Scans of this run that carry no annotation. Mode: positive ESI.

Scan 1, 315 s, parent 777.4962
777.4989 100, 323.2566 8, 324.2655 6, 396.0819 2, 116.9987 2, 431.0732 2, 775.4518 2, 362.9405 2, 663.3181 2, 339.1579 2, 391.1621 2, 383.1754 1, 171.1423 1, 281.1286 1, 546.2042 1, 294.1097 1, 220.0895 1, 137.1276 1, 185.0768 1, 171.1140 1, 262.1067 1, 109.0976 1, 172.1398 1, 305.2476 1, 317.8397 1, 336.1725 1, 219.0991 1, 345.0256 1

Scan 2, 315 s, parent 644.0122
323.2560 100, 324.2571 52, 644.0106 32, 602.0314 32, 331.1700 31, 641.3880 28, 375.1454 20, 182.0890 20, 252.1668 19, 273.1175 18, 642.2317 18, 218.0772 17, 206.0804 16, 257.2054 16, 154.0893 16, 216.1054 16, 280.2437 16, 287.9415 16, 309.1795 16, 234.1558 15, 186.0943 15, 478.0208 15, 165.1069 15, 196.1013 15, 218.1243 15, 461.2650 14, 211.0909 14, 293.0480 14

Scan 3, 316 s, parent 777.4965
777.4972 100, 323.2573 10, 324.2610 5, 157.0818 3, 775.4821 3, 325.2617 2, 458.0777 2, 181.0246 2, 264.1071 2, 135.0515 2, 735.0602 1, 137.1307 1, 243.1666 1, 493.2258 1, 118.0649 1, 411.3048 1, 241.1900 1, 335.1680 1, 460.9759 1, 144.0761 1, 495.2176 1, 278.0504 1, 775.3130 1, 523.0041 1, 243.0292 1, 251.0796 1, 328.0651 1, 113.0924 1

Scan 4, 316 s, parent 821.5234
821.5227 100, 323.2606 15, 324.2594 8, 351.2805 3, 217.0415 3, 132.9870 3, 343.1322 3, 415.2318 3, 177.0278 3, 513.1876 3, 154.1368 3, 144.1117 2, 214.0557 2, 330.1198 2, 267.1259 2, 306.8527 2, 316.9368 2, 466.0885 2, 590.1229 2, 389.1333 2, 255.1502 2, 195.1329 2, 363.8117 2, 493.2833 2, 195.0110 2, 290.1760 2, 323.1423 2, 509.2263 2

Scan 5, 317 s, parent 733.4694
733.4682 100, 323.2606 35, 731.4615 10, 730.4467 6, 324.2581 6, 661.6343 4, 417.2425 4, 341.0758 4, 405.1112 4, 693.0596 4, 292.1231 4, 247.1195 4, 409.1925 4, 177.1684 4, 377.1591 4, 239.0905 4, 521.3019 4, 112.9995 3, 567.2548 3, 658.1890 3, 369.2357 3, 272.1244 3, 289.2151 3, 386.1747 3, 676.1984 3, 250.0829 3, 371.2147 3, 605.1951 3

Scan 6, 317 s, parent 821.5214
821.5190 100, 323.2541 11, 324.2568 6, 819.5126 4, 243.1034 4, 192.0681 3, 238.9922 3, 397.0172 3, 452.2035 3, 537.2063 3, 265.1440 3, 275.0007 3, 561.1961 3, 709.0217 3, 181.0275 3, 222.0773 2, 817.4338 2, 305.1131 2, 215.1408 2, 760.5094 2, 142.9310 2, 283.0961 2, 305.2473 2, 232.0666 2, 243.1544 2, 509.2549 2, 201.0547 2, 378.1411 2

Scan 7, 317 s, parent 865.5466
865.5529 100, 323.2554 13, 324.2622 9, 414.2017 6, 738.9858 5, 214.9025 4, 307.0546 4, 256.1141 4, 325.0495 4, 137.0272 4, 279.1251 4, 843.3278 4, 418.1729 4, 177.0573 4, 863.5158 4, 112.0390 4, 325.2783 4, 469.2126 4, 241.1392 4, 265.1315 4, 298.9861 4, 689.2397 4, 644.0151 4, 838.3979 4, 228.0992 3, 585.3049 3, 786.1108 3, 576.9168 3

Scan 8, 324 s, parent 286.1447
184.0755 100, 156.0820 21, 129.0688 19, 198.0948 19, 240.1379 13, 172.0803 12, 185.0792 12, 183.1127 9, 144.0768 8, 98.0707 7, 106.0916 7, 197.0878 7, 212.1410 7, 117.0710 7, 173.0897 7, 152.0439 7, 242.1094 7, 170.0912 6, 171.0786 6, 213.1565 6, 142.0530 6, 169.0986 6, 214.1544 6, 148.1194 6, 155.0815 6, 193.1034 6, 174.0640 6, 133.0647 6

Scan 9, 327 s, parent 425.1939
142.9386 100, 363.1911 14, 213.1229 14, 270.1228 11, 267.9403 11, 173.1012 11, 176.9985 11, 269.1228 10, 146.0594 10, 207.0133 10, 234.0776 10, 148.0529 9, 227.1153 9, 133.9641 9, 238.0855 9, 242.1026 9, 275.0844 9, 210.1021 9, 340.1895 9, 143.9373 9, 289.2066 9, 397.1574 8, 311.1605 8, 323.1753 8, 168.0731 8, 217.0056 8, 250.1071 7, 251.0740 7

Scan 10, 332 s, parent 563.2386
293.1156 100, 323.2565 20, 294.1207 13, 295.1198 13, 237.1258 11, 132.1017 11, 105.0356 10, 323.1982 10, 164.9268 9, 560.4012 9, 561.1698 9, 133.1003 8, 341.2372 8, 502.2447 8, 296.9764 8, 286.1574 8, 171.1084 8, 275.0139 7, 324.2600 7, 148.1068 7, 182.0489 7, 245.1291 7, 457.0857 7, 169.0883 7, 199.0584 7, 296.1699 7, 461.2825 7, 162.9983 6

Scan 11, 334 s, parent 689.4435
689.4440 100, 687.4255 17, 323.2583 10, 306.0957 5, 540.0269 5, 602.0283 4, 199.0615 4, 362.1652 4, 123.0777 4, 277.1898 4, 238.1914 4, 303.1191 3, 268.9798 3, 319.1856 3, 143.0833 3, 374.9358 3, 413.9719 3, 434.2087 3, 255.1956 3, 242.1147 3, 560.0916 3, 507.2472 3, 640.3685 3, 255.1547 3, 465.3355 3, 503.0186 3, 209.1328 3, 412.0804 3

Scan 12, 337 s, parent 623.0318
540.0061 100, 623.0320 90, 477.9893 41, 558.0156 32, 393.9704 28, 475.9943 24, 455.9865 22, 415.9737 16, 541.0094 15, 331.9516 13, 413.9767 13, 289.9417 9, 351.9597 9, 457.9788 6, 373.9631 6, 478.9903 6, 353.9559 5, 290.9292 5, 559.0210 4, 329.9558 4, 395.9654 4, 269.9378 4, 291.9404 4, 125.9906 4, 309.9530 3, 204.9726 3, 411.9817 3, 602.0242 3

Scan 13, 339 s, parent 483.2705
311.2581 100, 98.9838 28, 312.2625 25, 155.0110 18, 97.1065 9, 237.2214 7, 447.2479 6, 220.1595 6, 246.9276 6, 460.5052 6, 255.1866 5, 142.9372 5, 248.0859 5, 212.1068 5, 247.0074 5, 273.1776 5, 298.1220 5, 128.0616 5, 349.1391 5, 313.2542 5, 149.1308 4, 247.0560 4, 320.1776 4, 369.1675 4, 163.1514 4, 219.2111 4, 203.1038 4, 293.1621 4

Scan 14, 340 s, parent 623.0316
540.0061 100, 623.0312 86, 477.9890 39, 558.0149 33, 475.9935 26, 393.9688 23, 455.9875 21, 415.9720 17, 331.9537 17, 541.0078 16, 413.9757 15, 351.9589 8, 457.9809 8, 289.9414 8, 373.9628 6, 287.9468 6, 559.0205 6, 353.9563 6, 329.9553 5, 291.9366 5, 269.9362 4, 478.9903 4, 290.9273 4, 395.9671 4, 125.9905 4, 391.9728 4, 493.9998 3, 267.9381 3

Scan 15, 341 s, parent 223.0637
207.0355 100, 139.0940 38, 117.0686 31, 209.0083 29, 153.0695 28, 125.0742 27, 181.0983 25, 128.0589 24, 192.0006 24, 193.0960 24, 155.9786 23, 206.0994 23, 115.0535 23, 197.0147 21, 206.0810 21, 208.0430 21, 218.0461 21, 204.0748 20, 119.0832 20, 214.9814 19, 211.0177 18, 151.0211 18, 205.1347 17

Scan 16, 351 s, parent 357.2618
357.2610 100, 327.0829 9, 180.0973 7, 164.0703 6, 289.0605 6, 115.0546 6, 193.1113 6, 263.0978 6, 211.0725 6, 199.0407 5, 224.0659 5, 168.0035 5, 105.0666 5, 147.1180 5, 291.2344 5, 343.0506 5, 174.1014 4, 339.1450 4, 295.0723 4, 187.0173 4, 298.1126 4, 322.2534 4

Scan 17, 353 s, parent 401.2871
401.2876 100, 282.2774 13, 281.1228 7, 133.9702 5, 134.0458 4, 183.1424 4, 183.1152 4, 253.1969 4, 115.9609 4, 257.0990 4, 106.0469 3, 125.0305 3, 291.1125 3, 151.9791 3, 246.9272 3, 157.1008 3, 215.1328 3, 265.1558 3, 386.2913 3, 399.1945 3, 105.0419 3, 177.1310 3, 201.0275 3, 243.0484 3, 383.1005 3, 198.1100 3, 270.1603 3, 367.1643 3

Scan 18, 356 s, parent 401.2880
401.2883 100, 263.1189 14, 302.0109 11, 323.1261 10, 399.1889 9, 358.1577 9, 113.9588 9, 117.0739 8, 170.0612 8, 389.1616 8, 395.9601 8, 133.9706 8, 147.0449 8, 170.9050 7, 351.9581 7, 136.9460 7, 291.9355 7, 131.9779 7, 105.0285 7, 147.1160 7, 150.9822 7, 157.0009 7, 236.0869 7, 156.9705 6, 262.1165 6, 235.0834 5, 272.1646 5, 169.1343 5

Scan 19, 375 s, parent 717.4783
717.4739 100, 714.4273 9, 715.4709 9, 385.1663 7, 622.0287 6, 413.2346 6, 433.1868 6, 553.3342 6, 307.1341 5, 313.1166 5, 456.2114 5, 372.1734 5, 375.9070 5, 259.0536 5, 368.0844 5, 582.1639 5, 207.0986 5, 304.1366 5, 308.2783 5, 434.1570 5, 584.1691 5, 209.0318 5, 344.2196 5, 245.1470 5, 293.1268 4, 441.2057 4, 313.2607 4, 375.1738 4

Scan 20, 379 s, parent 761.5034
761.5006 100, 759.4847 6, 515.2211 4, 371.0717 4, 224.0662 4, 245.1568 4, 578.9048 4, 147.0651 3, 324.1221 3, 758.4448 3, 245.1273 3, 415.2495 3, 212.9986 3, 307.2715 3, 316.8088 3, 369.1237 3, 654.3592 3, 156.0948 3, 463.2591 3, 281.1815 3, 443.1774 3, 337.1394 3, 509.1785 3, 279.1349 3, 280.9861 3, 441.2465 3, 403.2141 3, 470.2653 3

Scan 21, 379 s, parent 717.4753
717.4763 100, 307.2682 9, 715.4534 4, 422.2402 4, 307.1525 3, 165.1620 3, 456.2302 3, 525.2839 3, 98.9883 3, 187.1494 3, 365.2146 3, 171.0773 3, 167.1437 3, 319.1479 3, 241.0907 3, 310.2706 3, 385.1716 3, 245.1293 3, 375.9450 3, 429.3340 3, 701.2515 3, 220.1203 3, 248.1112 3, 260.0883 3, 449.1801 2, 451.1033 2, 216.0584 2, 343.2307 2

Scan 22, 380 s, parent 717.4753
717.4741 100, 715.4579 6, 486.0120 5, 714.3809 5, 550.2726 5, 449.2296 5, 309.2634 4, 310.9797 4, 297.0753 4, 606.9971 4, 179.0685 4, 402.1305 4, 423.1899 4, 198.1227 4, 533.2286 4, 186.0565 4, 385.1837 4, 199.1312 3, 271.0977 3, 613.3588 3, 185.1294 3, 201.1317 3, 284.2787 3, 344.1624 3, 622.0361 3, 264.0519 3, 341.9135 3, 253.0979 3

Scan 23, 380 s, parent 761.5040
761.5023 100, 307.2590 16, 758.4677 15, 282.1444 11, 221.1432 11, 361.1877 9, 385.1732 8, 352.0717 7, 289.2189 7, 347.2158 7, 184.0850 7, 354.2900 7, 243.1740 6, 283.9781 6, 758.3659 6, 282.1164 6, 315.1643 6, 386.0014 6, 549.9624 6, 195.0995 6, 243.0559 6, 308.2608 6, 420.1376 6, 485.1012 6, 759.4842 6, 355.1785 6, 455.2010 6, 299.0600 5

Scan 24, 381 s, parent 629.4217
629.4264 100, 627.4028 13, 115.0387 8, 465.1606 7, 131.0513 7, 229.1047 7, 183.1375 7, 343.0123 6, 247.1003 6, 387.2356 6, 245.1970 5, 343.2091 5, 392.1418 5, 241.1159 5, 368.3248 5, 255.1512 5, 321.1439 5, 481.2659 5, 206.0802 5, 516.8899 5, 611.0847 5, 331.2044 4, 173.9828 4, 266.1118 4, 414.2096 4, 246.9821 4, 540.1534 4, 627.3173 4

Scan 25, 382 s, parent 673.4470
673.4526 100, 307.2586 13, 385.1824 6, 304.1199 5, 190.9659 5, 400.0894 5, 200.0360 5, 280.0925 5, 633.0975 5, 123.1139 5, 121.0615 4, 391.2072 4, 229.0502 4, 643.6793 4, 309.2424 4, 485.1701 4, 671.4294 4, 245.1241 4, 269.0793 4, 502.9458 4, 670.3934 4, 132.9973 4, 437.2360 4, 461.2883 4, 203.1830 3, 204.0604 3, 415.2231 3, 356.0844 3

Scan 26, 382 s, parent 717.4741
717.4746 100, 133.0823 5, 307.2629 5, 177.1095 4, 297.1306 3, 243.2322 3, 131.0738 2, 485.0448 2, 308.2670 2, 282.1058 2, 153.0849 2, 129.0525 2, 273.1291 2, 673.2999 2, 148.0316 2, 489.2356 2, 96.0868 2, 199.0955 2, 236.1211 2, 352.1323 2, 665.4128 2, 542.1511 2, 274.1143 2, 317.1871 2, 472.0425 2, 475.1615 2, 190.9572 2, 203.1733 2

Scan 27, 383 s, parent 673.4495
673.4495 100, 385.1774 5, 307.2653 5, 177.1158 5, 308.2632 3, 133.0973 2, 109.1005 2, 259.1349 2, 243.2240 2, 331.2747 2, 498.1767 2, 226.1865 2, 215.0942 2, 356.1064 2, 357.1776 2, 569.3061 2, 309.1662 2, 165.1651 2, 317.0932 2, 150.1307 2, 199.1346 2, 176.9782 1, 249.1281 1, 107.0560 1, 449.1669 1, 528.1802 1, 230.9077 1, 285.1646 1

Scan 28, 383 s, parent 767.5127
767.5102 100, 307.2611 10, 385.1834 6, 333.1689 5, 426.2042 5, 273.2621 4, 622.0041 4, 171.0616 4, 764.4997 4, 281.1539 4, 439.1316 4, 226.9427 4, 391.1522 4, 764.2574 4, 545.2535 4, 164.0797 4, 195.1389 4, 227.2043 4, 302.0127 4, 622.6205 4, 137.0601 4, 611.3581 4, 286.1462 3, 307.1396 3, 357.0635 3, 570.3331 3, 231.0600 3, 677.3034 3

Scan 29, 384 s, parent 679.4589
679.4595 100, 385.1729 4, 304.1037 3, 284.1643 2, 308.2697 2, 115.0177 2, 133.0748 2, 366.0870 2, 411.2320 2, 135.1151 2, 149.1310 2, 242.9997 2, 350.2627 2, 367.1398 2, 396.2748 2, 303.2282 2, 361.1456 2, 284.6997 1, 520.2511 1, 259.1956 1, 292.0453 1, 291.2255 1, 395.1335 1, 392.9917 1, 397.1834 1, 505.1959 1, 209.1095 1, 401.1970 1

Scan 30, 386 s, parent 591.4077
591.4075 100, 385.1760 7, 307.2629 6, 324.9152 4, 249.1585 4, 133.0867 4, 180.0629 3, 351.2937 3, 197.1274 3, 194.1950 3, 168.0727 3, 308.2649 3, 237.1103 3, 365.1377 3, 110.9894 3, 301.1301 3, 154.0967 3, 309.3255 3, 589.2792 3, 225.0508 3, 287.1549 3, 301.2128 3, 305.1525 3, 239.0540 3, 333.1194 3, 435.2101 3, 105.0352 2, 247.0929 2

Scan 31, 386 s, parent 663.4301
663.4307 100, 237.1156 5, 385.1776 5, 622.0153 4, 323.2625 4, 383.2021 3, 193.0644 3, 95.0862 3, 147.1191 3, 627.4128 3, 500.6986 3, 378.1640 2, 149.9515 2, 461.1739 2, 267.8719 2, 356.1051 2, 313.1417 2, 552.1432 2, 617.4682 2, 282.2793 2, 294.3178 2, 250.1941 2, 135.0836 2, 319.2232 2, 477.8024 2, 634.1984 2, 229.1986 2, 485.2803 2

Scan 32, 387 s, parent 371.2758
371.2767 100, 310.3150 18, 191.0447 6, 354.3365 6, 247.9347 6, 126.1146 6, 143.0711 5, 286.0068 5, 341.1205 5, 235.1126 4, 311.3148 4, 106.8458 4, 263.2398 4, 266.9946 4, 285.0209 4, 325.1370 3, 316.0636 3, 209.1103 3, 151.1107 3, 247.9747 3, 189.1353 3, 135.1184 3, 299.0683 3, 307.2688 3, 250.9680 3, 269.9779 3, 187.1510 3, 213.0878 3

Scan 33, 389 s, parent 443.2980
443.2953 100, 385.1788 8, 334.2339 6, 133.0857 6, 423.1928 5, 273.1413 5, 205.1591 5, 187.0546 5, 292.0662 5, 197.1165 4, 419.2242 4, 247.2450 4, 230.1246 4, 426.2053 4, 193.1276 4, 206.1032 4, 359.1330 4, 198.0960 4, 263.1045 4, 161.1228 4, 147.1139 4, 248.1447 4, 379.3058 4, 400.2742 4, 221.1373 4, 266.1596 4, 420.2289 4, 287.1353 4

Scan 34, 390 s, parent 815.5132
815.5131 100, 163.0747 2, 483.3009 2, 170.0942 1, 267.0674 1, 811.5865 1, 301.0606 1, 360.2347 1, 194.0799 1, 778.0210 1, 215.1522 1, 653.0162 1, 267.1860 1, 191.0687 1, 755.3598 1, 256.8213 1, 471.2049 1, 359.1785 1, 455.2234 1, 537.4081 1, 569.3001 1, 718.3788 1, 320.2319 1, 446.7426 1, 448.1548 1, 224.1562 1, 728.0999 1, 741.2207 1

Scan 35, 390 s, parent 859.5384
859.5378 100, 846.6270 3, 123.1103 3, 135.0989 3, 223.0914 3, 724.4991 3, 139.1474 3, 234.1655 2, 343.1065 2, 175.0326 2, 347.3206 2, 459.2302 2, 176.1051 2, 215.1319 2, 271.1933 2, 273.0623 2, 335.1873 2, 263.1794 2, 303.1774 2, 375.1246 2, 165.0938 2, 503.1515 2, 193.1563 2, 444.2189 2, 177.1070 2, 239.1228 2, 482.3143 2, 586.1788 2

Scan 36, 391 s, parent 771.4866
771.4854 100, 292.2371 1, 247.2067 1, 685.3777 1, 331.1682 1, 166.0511 1, 353.2724 1, 287.1447 1, 463.2281 1, 181.1296 1, 141.0656 1, 214.1109 1, 768.5374 1, 150.0661 1

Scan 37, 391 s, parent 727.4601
727.4602 100, 641.3364 1, 385.1810 1, 291.2346 1, 287.1476 1, 725.4750 1, 155.0127 1, 173.1034 1, 273.0727 1, 155.0488 1, 220.1423 1, 271.1955 1

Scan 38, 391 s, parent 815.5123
815.5118 100, 385.1810 3, 438.1909 2, 447.2278 1, 162.0874 1, 289.0032 1, 797.0549 1, 214.8718 1, 731.3717 1, 411.1687 1, 163.0816 1, 387.0993 1, 453.1996 1, 620.0829 1, 304.1425 1, 248.2062 1, 244.9568 1, 258.1100 1, 492.1330 1, 683.4374 1, 192.1040 1, 315.1945 1, 438.1653 1, 137.1354 1, 344.9885 1, 617.5154 1, 271.1335 1, 292.2423 1

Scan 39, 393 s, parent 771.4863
771.4883 100, 133.0875 3, 140.9877 2, 393.1372 2, 622.0184 2, 461.1936 2, 391.6819 2, 389.1960 2, 384.2871 2, 537.2758 2, 584.2564 2, 166.0954 2, 196.0767 2, 423.2302 2, 193.1327 1, 297.0908 1, 753.4347 1, 291.2282 1, 143.0898 1, 158.9747 1, 325.2577 1, 683.4495 1, 537.4691 1, 331.2182 1, 323.2791 1, 369.2220 1, 247.9575 1, 272.8690 1

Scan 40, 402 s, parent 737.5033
737.4985 100, 303.2323 21, 305.2490 9, 304.2432 7, 110.1106 7, 734.4960 5, 222.1617 5, 177.1158 5, 463.0105 5, 212.1365 5, 463.2329 5, 149.0956 5, 594.3652 4, 114.8870 4, 407.1598 4, 464.1773 4, 144.0540 4, 618.4379 4, 122.0753 4, 383.1849 4, 366.0165 4, 311.2471 4, 242.1213 4, 240.1306 3, 393.1873 3, 437.3430 3, 325.2722 3, 561.1181 3

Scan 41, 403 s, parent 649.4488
649.4481 100, 647.4084 14, 303.2295 11, 133.0854 3, 325.2787 3, 161.1371 3, 304.2300 3, 629.4139 3, 261.2228 2, 267.1243 2, 305.2365 2, 513.1912 2, 135.1165 2, 197.0762 2, 219.1089 2, 614.3503 2, 177.1644 2, 239.1977 2, 267.2043 2, 233.0367 2, 310.3321 2, 359.2610 2, 515.0446 2, 392.1722 1, 175.0361 1, 246.1101 1, 247.1804 1, 427.8434 1

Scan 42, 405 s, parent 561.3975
561.3984 100, 303.2311 3, 304.2372 2, 310.3118 1, 161.0192 1, 326.2764 1, 281.1374 1, 147.1157 1, 545.4578 1, 214.0835 1, 209.0990 1, 242.1116 1, 262.1921 1, 123.1201 1, 261.2263 1, 343.2267 1, 169.1213 1, 159.1084 1, 251.0259 1, 309.2888 1, 485.8901 1, 219.2105 1, 250.0652 1, 325.2728 1, 193.1188 1, 117.9553 1, 513.2452 1, 421.0611 1

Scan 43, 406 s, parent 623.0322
540.0059 100, 623.0329 82, 477.9904 46, 558.0195 35, 393.9714 29, 475.9937 28, 455.9875 26, 413.9757 21, 541.0101 14, 415.9722 14, 331.9542 12, 289.9438 10, 351.9615 10, 457.9848 8, 353.9562 7, 287.9499 6, 478.9871 6, 291.9392 6, 333.9491 5, 245.9365 5, 329.9595 5, 395.9678 4, 373.9665 4, 290.9277 4, 267.9407 4, 125.9903 4, 352.9480 4, 494.0055 4

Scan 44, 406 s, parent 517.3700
517.3727 100, 249.1079 1, 157.0236 1, 425.1618 1, 136.0629 1, 217.0950 1, 121.0613 1, 325.2672 1, 515.3726 1, 242.9722 1, 201.0509 1, 449.2032 1, 235.1187 1, 187.1490 1, 259.1341 1, 458.4057 1, 283.2518 1, 301.1844 1, 373.2355 1, 213.0913 1, 350.1039 1, 243.1226 1, 305.2403 1, 429.3099 1, 501.3707 1

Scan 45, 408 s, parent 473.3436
473.3449 100, 124.0375 7, 209.0851 7, 121.0651 6, 140.0656 6, 181.0281 6, 176.1066 6, 177.1072 5, 333.1877 5, 329.2719 5, 180.0432 5, 214.0226 5, 261.2177 5, 345.2514 5, 385.0745 5, 183.0658 5, 311.1841 5, 332.1705 5, 172.0998 4, 227.1298 4, 400.0997 4, 109.0444 4, 213.1621 4, 429.7214 4, 233.1033 4, 287.2408 4, 415.1178 4, 203.1761 4

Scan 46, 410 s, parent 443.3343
443.3359 100, 352.6690 13, 128.0629 6, 118.0704 4, 441.2538 3, 229.2012 3, 276.1976 3, 209.0806 3, 288.9287 3, 441.4107 3, 103.0379 3, 211.0953 3, 275.1422 2, 131.0825 2, 370.0143 2, 269.1497 2, 176.0718 2, 312.0698 2, 405.1843 2

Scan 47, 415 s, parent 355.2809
355.2823 100, 103.0535 10, 213.0844 6, 169.1970 5, 131.0901 5, 201.0602 4, 162.0542 4, 158.9663 4, 210.9739 4, 295.2734 4, 145.1072 4, 149.0632 4

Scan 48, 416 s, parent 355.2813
355.2828 100, 117.0717 15, 220.9331 6, 106.0852 6, 113.0763 6, 143.0873 5, 325.1642 5, 297.2918 5, 229.1524 5, 240.0576 5, 177.0897 5, 321.2766 5, 353.2452 5, 230.1404 4, 339.3381 4, 215.0580 4, 149.1249 4, 147.0836 4

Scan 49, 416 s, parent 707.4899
707.4936 100, 151.1111 6, 157.0958 5, 643.3645 5, 139.1103 4, 184.0727 4, 164.1230 4, 705.3868 4, 267.1617 4, 283.0648 4, 229.1261 4, 705.5491 4, 266.9237 4, 428.1403 4, 343.2274 3, 472.2225 3, 188.0420 3, 204.1351 3, 391.2422 3, 274.2192 3, 377.3109 3, 290.9558 3, 164.9308 3, 644.0037 3, 662.4138 3, 372.9241 3, 377.0783 3, 193.9923 3

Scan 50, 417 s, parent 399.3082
399.3054 100, 131.0479 19, 327.0741 5, 132.0484 3, 290.9344 3, 133.0607 3, 195.0486 3, 283.2551 3, 353.9567 3, 379.3132 3, 119.0824 3, 133.0737 2, 217.1167 2, 344.1278 2, 114.9598 2, 307.9586 2, 393.9709 2, 296.2926 2, 309.1257 2, 121.1022 2, 207.1036 2, 103.0483 2, 159.1289 2

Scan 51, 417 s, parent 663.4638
663.4628 100, 622.0314 27, 123.1161 6, 315.1006 5, 176.0630 4, 184.2091 4, 183.1416 4, 378.1142 4, 329.1415 4, 143.0707 4, 167.1259 4, 412.1475 4, 168.0338 4, 640.3592 3, 460.2567 3, 539.9991 3, 198.1811 3, 289.0731 3, 295.1676 3, 386.1034 3, 635.3608 3, 363.2469 3, 367.1641 3, 456.0970 3, 382.1748 3, 213.1308 3, 497.3258 3, 255.2315 3

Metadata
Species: Actinomycetes
Data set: T ISH SEVEN STRAIN MODELLING
MassIVE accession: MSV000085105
